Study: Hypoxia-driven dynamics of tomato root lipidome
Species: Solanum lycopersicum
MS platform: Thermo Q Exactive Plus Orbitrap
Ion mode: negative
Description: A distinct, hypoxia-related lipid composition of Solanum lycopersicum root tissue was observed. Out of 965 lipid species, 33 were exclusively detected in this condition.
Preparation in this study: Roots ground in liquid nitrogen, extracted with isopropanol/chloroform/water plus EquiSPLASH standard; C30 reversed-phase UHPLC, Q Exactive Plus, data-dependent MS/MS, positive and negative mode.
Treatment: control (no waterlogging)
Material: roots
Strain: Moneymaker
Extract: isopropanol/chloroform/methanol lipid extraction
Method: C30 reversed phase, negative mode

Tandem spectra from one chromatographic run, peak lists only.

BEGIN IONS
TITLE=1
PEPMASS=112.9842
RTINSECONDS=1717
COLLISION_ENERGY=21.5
68.994 999
112.984 103
END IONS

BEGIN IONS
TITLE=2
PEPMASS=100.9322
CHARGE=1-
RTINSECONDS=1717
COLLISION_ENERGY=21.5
100.932 999
100.925 507
99.924 400
100.944 302
END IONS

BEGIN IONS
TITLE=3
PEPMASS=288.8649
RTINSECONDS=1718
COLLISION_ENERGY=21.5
256.875 999
162.887 108
288.864 30
END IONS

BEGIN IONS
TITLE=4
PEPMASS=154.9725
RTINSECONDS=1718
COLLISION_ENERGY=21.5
112.984 999
60.986 225
68.994 184
58.990 111
END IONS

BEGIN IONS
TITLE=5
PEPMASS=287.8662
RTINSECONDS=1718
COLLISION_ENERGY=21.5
255.876 999
161.889 71
112.984 45
END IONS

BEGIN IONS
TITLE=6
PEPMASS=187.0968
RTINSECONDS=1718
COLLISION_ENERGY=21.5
187.097 999
125.096 432
159.893 330
158.892 289
143.898 209
142.897 194
115.919 130
99.924 80
116.927 56
144.923 56
179.856 39
END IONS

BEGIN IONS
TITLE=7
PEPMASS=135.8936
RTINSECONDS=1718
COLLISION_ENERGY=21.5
135.894 999
71.046 97
71.042 86
71.050 75
93.033 58
END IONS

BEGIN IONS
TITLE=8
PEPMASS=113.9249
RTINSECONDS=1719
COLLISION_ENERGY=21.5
68.994 999
69.998 895
113.925 614
97.930 88
END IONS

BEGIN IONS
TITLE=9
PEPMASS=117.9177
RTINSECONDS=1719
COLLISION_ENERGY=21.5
99.924 999
117.918 261
100.924 151
END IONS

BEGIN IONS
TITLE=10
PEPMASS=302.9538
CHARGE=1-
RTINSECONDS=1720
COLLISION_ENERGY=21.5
71.043 999
244.823 786
71.047 760
144.922 677
115.918 452
71.050 397
94.917 360
64.921 316
108.899 314
END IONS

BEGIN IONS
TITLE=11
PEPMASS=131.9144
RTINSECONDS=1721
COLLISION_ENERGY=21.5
115.919 999
99.924 111
100.932 51
END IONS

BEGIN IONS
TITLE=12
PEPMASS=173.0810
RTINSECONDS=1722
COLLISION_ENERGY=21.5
173.081 999
111.080 701
129.878 567
112.984 233
78.953 202
128.880 137
59.012 108
61.987 87
115.034 74
END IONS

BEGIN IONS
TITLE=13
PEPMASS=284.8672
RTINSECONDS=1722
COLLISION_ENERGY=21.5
252.877 999
112.984 167
70.030 145
158.890 116
284.866 46
70.034 45
END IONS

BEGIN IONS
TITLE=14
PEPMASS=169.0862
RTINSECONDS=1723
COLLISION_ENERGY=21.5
125.096 999
169.085 324
71.049 91
134.865 62
53.046 45
159.001 44
91.965 40
END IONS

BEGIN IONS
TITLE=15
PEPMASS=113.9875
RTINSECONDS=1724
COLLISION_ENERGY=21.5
68.994 999
69.998 789
113.988 191
97.930 70
59.049 50
END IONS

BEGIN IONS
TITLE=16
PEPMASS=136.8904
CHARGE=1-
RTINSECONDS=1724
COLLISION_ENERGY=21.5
136.891 999
93.033 79
93.044 43
65.894 16
123.054 13
END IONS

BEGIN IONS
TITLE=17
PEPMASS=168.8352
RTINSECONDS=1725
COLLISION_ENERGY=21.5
125.096 999
168.835 918
71.049 64
END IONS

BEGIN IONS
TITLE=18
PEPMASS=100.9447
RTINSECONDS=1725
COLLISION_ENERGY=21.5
100.945 999
71.041 82
71.047 58
71.050 49
55.891 27
END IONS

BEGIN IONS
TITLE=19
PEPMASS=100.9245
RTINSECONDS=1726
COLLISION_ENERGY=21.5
100.925 999
65.097 24
86.979 21
END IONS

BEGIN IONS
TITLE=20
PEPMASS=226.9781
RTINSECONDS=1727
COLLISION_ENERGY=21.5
112.984 999
68.994 69
END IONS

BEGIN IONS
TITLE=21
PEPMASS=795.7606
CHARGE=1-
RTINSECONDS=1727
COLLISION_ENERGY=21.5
795.760 999
69.965 57
751.773 20
69.961 16
723.763 10
567.122 9
354.164 7
275.832 7
484.931 7
219.232 7
61.906 6
END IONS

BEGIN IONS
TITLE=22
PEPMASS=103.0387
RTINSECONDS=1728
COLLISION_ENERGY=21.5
57.033 999
70.046 799
59.049 306
61.987 281
103.039 200
END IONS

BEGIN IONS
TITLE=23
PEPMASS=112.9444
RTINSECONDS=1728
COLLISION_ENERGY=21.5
68.994 999
END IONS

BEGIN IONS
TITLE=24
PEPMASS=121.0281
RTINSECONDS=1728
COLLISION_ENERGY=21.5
121.028 999
69.693 382
97.267 41
51.353 35
93.332 33
106.583 29
57.801 29
END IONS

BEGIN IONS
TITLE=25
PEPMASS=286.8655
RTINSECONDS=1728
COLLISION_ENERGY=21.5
254.875 999
112.984 123
160.888 85
255.875 54
62.079 38
180.166 35
END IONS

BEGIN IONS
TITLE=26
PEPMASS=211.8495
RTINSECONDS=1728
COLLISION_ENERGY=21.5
118.923 999
179.858 731
180.858 427
211.848 102
71.044 80
71.048 55
139.903 34
END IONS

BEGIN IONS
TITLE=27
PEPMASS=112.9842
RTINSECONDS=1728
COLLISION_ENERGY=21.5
68.994 999
112.984 101
END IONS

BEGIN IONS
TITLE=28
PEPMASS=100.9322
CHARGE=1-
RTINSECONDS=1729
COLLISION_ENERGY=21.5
100.932 999
81.100 10
END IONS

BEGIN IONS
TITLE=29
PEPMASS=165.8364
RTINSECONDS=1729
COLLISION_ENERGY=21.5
165.836 999
70.779 77
122.031 19
157.408 15
64.867 14
73.460 14
60.385 13
END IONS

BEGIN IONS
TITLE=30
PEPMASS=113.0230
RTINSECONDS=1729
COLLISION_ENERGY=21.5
68.994 999
END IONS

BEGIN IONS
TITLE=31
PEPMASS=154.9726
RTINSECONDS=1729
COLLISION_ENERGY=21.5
112.984 999
60.986 257
68.994 189
58.990 111
END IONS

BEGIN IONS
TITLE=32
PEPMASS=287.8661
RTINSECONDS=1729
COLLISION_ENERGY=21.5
255.876 999
161.888 118
229.804 49
193.816 40
255.849 31
END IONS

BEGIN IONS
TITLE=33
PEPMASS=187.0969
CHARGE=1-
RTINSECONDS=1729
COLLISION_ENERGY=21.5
187.097 999
125.096 472
159.893 466
143.897 300
158.892 290
142.897 198
115.919 100
99.924 95
144.922 75
100.932 50
183.005 40
169.086 39
116.036 34
164.995 34
124.106 33
159.082 33
59.012 32
138.013 32
END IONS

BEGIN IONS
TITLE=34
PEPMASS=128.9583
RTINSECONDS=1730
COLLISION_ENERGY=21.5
71.046 999
85.028 933
71.049 884
71.041 743
END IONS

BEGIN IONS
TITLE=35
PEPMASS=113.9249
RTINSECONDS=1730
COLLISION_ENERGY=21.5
68.994 999
69.998 826
113.925 636
97.930 74
59.049 47
57.033 38
END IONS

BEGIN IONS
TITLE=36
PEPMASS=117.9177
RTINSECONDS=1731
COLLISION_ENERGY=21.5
99.924 999
117.918 239
100.924 148
101.923 45
END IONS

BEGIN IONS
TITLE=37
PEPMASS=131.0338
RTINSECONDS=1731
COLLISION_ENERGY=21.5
113.925 999
87.044 490
99.924 390
85.064 241
131.034 234
END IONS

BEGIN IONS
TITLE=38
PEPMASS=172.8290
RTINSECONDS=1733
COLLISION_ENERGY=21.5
172.830 999
111.080 264
129.878 90
59.012 76
78.953 76
112.984 47
129.091 41
74.052 39
129.932 35
76.957 31
70.922 29
END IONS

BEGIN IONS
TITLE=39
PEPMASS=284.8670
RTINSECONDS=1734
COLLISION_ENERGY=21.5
252.877 999
70.032 196
112.984 159
158.889 82
284.866 48
END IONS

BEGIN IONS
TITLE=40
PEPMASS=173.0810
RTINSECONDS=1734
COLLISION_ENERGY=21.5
173.081 999
111.080 572
129.878 287
59.012 119
76.957 109
112.984 107
128.880 88
115.920 87
137.921 81
72.002 78
129.090 76
145.182 72
111.945 66
END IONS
